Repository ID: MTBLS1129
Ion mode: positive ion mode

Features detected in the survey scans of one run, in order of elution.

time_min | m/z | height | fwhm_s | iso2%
0.38 | 641.110 | 5.1e3 | 2 | -
0.38 | 369.252 | 4.8e3 | 2 | -
0.39 | 851.273 | 8.7e3 | 2 | -
0.39 | 274.093 | 4.0e3 | 2 | -
0.39 | 259.097 | 3.7e3 | 2 | -
0.39 | 233.027 | 3.3e3 | 3 | -
0.39 | 867.244 | 2.8e3 | 1 | -
0.39 | 304.163 | 2.7e3 | 3 | -
0.39 | 560.085 | 2.7e3 | 2 | -
0.39 | 385.172 | 2.1e3 | 1 | -
0.40 | 136.062 | 9.8e3 | 1 | -
0.40 | 299.087 | 8.5e3 | 2 | -
0.40 | 348.072 | 8.0e3 | 2 | -
0.40 | 123.054 | 6.1e3 | 2 | -
0.40 | 315.062 | 5.3e3 | 2 | -
0.40 | 188.130 | 4.3e3 | 1 | -
0.40 | 332.566 | 4.2e3 | 2 | -
0.40 | 542.073 | 4.1e3 | 1 | -
0.40 | 564.054 | 4.0e3 | 1 | -
0.40 | 263.088 | 3.4e3 | 2 | -
0.40 | 247.044 | 3.3e3 | 2 | -
0.40 | 353.094 | 3.0e3 | 7 | -
0.40 | 571.192 | 2.8e3 | 2 | -
0.40 | 320.110 | 2.5e3 | 2 | -
0.40 | 112.051 | 2.3e3 | 1 | -
0.40 | 361.185 | 2.1e3 | 2 | -
0.40 | 192.161 | 1.1e4 | 2 | -
0.40 | 515.151 | 4.5e3 | 2 | -
0.40 | 596.178 | 3.8e3 | 2 | -
0.40 | 677.207 | 2.8e3 | 2 | -
0.41 | 134.118 | 1.2e4 | 2 | -
0.41 | 194.154 | 5.4e3 | 14 | -
0.41 | 279.096 | 5.1e3 | 8 | -
0.41 | 207.987 | 3.7e3 | 7 | -
0.41 | 199.191 | 3.0e3 | 9 | -
0.41 | 192.031 | 2.7e3 | 3 | -
0.41 | 234.908 | 2.2e3 | 3 | -
0.41 | 161.981 | 5.5e3 | 7 | -
0.41 | 131.930 | 4.6e3 | 8 | -
0.41 | 154.943 | 2.3e3 | 2 | -
0.42 | 316.998 | 1.0e4 | 6 | -
0.42 | 172.957 | 5.0e3 | 9 | -
0.42 | 223.965 | 3.7e3 | 9 | -
0.42 | 193.931 | 6.0e3 | 8 | -
0.42 | 272.068 | 3.9e3 | 9 | -
0.43 | 249.046 | 4.2e3 | 5 | -
0.43 | 200.044 | 3.3e3 | 3 | -
0.43 | 270.959 | 2.7e3 | 2 | -
0.43 | 115.958 | 2.1e3 | 7 | -
0.43 | 174.954 | 2.1e3 | 7 | -
0.43 | 130.527 | 7.8e3 | 7 | -
0.43 | 218.983 | 7.4e3 | 8 | -
0.43 | 218.154 | 6.0e3 | 7 | -
0.43 | 179.991 | 2.9e3 | 10 | -
0.44 | 139.532 | 6.9e3 | 8 | -
0.44 | 204.998 | 4.2e3 | 7 | -
0.44 | 229.152 | 3.9e3 | 5 | -
0.44 | 282.016 | 2.7e3 | 9 | -
0.44 | 353.099 | 2.3e3 | 4 | -
0.44 | 185.116 | 3.5e3 | 3 | -
0.45 | 218.986 | 7.5e3 | 4 | -
0.45 | 151.039 | 3.9e3 | 7 | -
0.45 | 261.911 | 2.4e3 | 8 | -
0.46 | 236.999 | 2.7e3 | 4 | -
0.47 | 266.888 | 2.6e3 | 4 | -
0.47 | 232.016 | 2.9e3 | 4 | -
0.48 | 266.892 | 2.9e3 | 7 | -
0.49 | 279.917 | 2.2e3 | 2 | -
0.50 | 156.043 | 3.3e3 | 10 | -
0.50 | 112.007 | 2.9e3 | 8 | -
0.50 | 290.946 | 2.6e3 | 4 | -
0.50 | 257.979 | 2.4e3 | 5 | -
0.51 | 123.040 | 4.8e3 | 6 | -
0.51 | 255.945 | 3.8e3 | 5 | -
0.51 | 169.048 | 3.0e3 | 1 | -
0.51 | 307.914 | 2.2e3 | 6 | -
0.51 | 214.918 | 1.1e4 | 4 | -
0.51 | 159.028 | 5.8e3 | 3 | -
0.51 | 325.925 | 2.2e3 | 5 | -
0.52 | 190.013 | 5.3e3 | 3 | -
0.52 | 146.028 | 3.8e3 | 4 | -
0.52 | 220.026 | 2.7e3 | 2 | -
0.52 | 145.000 | 2.4e3 | 3 | -
0.52 | 88.023 | 1.1e4 | 1 | -
0.52 | 77.038 | 9.3e3 | 1 | -
0.52 | 280.099 | 8.1e3 | 3 | -
0.52 | 100.113 | 7.4e3 | 2 | -
0.52 | 151.035 | 5.5e3 | 2 | -
0.52 | 132.903 | 2.4e3 | 146 | -
0.53 | 160.134 | 5.4e3 | 3 | -
0.53 | 182.985 | 2.9e3 | 7 | -
0.53 | 434.118 | 5.3e3 | 1 | -
0.54 | 348.068 | 9.8e3 | 2 | -
0.54 | 507.154 | 2.7e3 | 2 | -
0.54 | 534.117 | 2.5e3 | 2 | -
0.54 | 112.050 | 2.9e3 | 1 | -
0.54 | 324.059 | 2.3e3 | 2 | -
0.54 | 186.113 | 2.1e3 | 2 | -
0.55 | 596.170 | 1.2e4 | 2 | -
0.55 | 192.159 | 7.2e3 | 2 | -
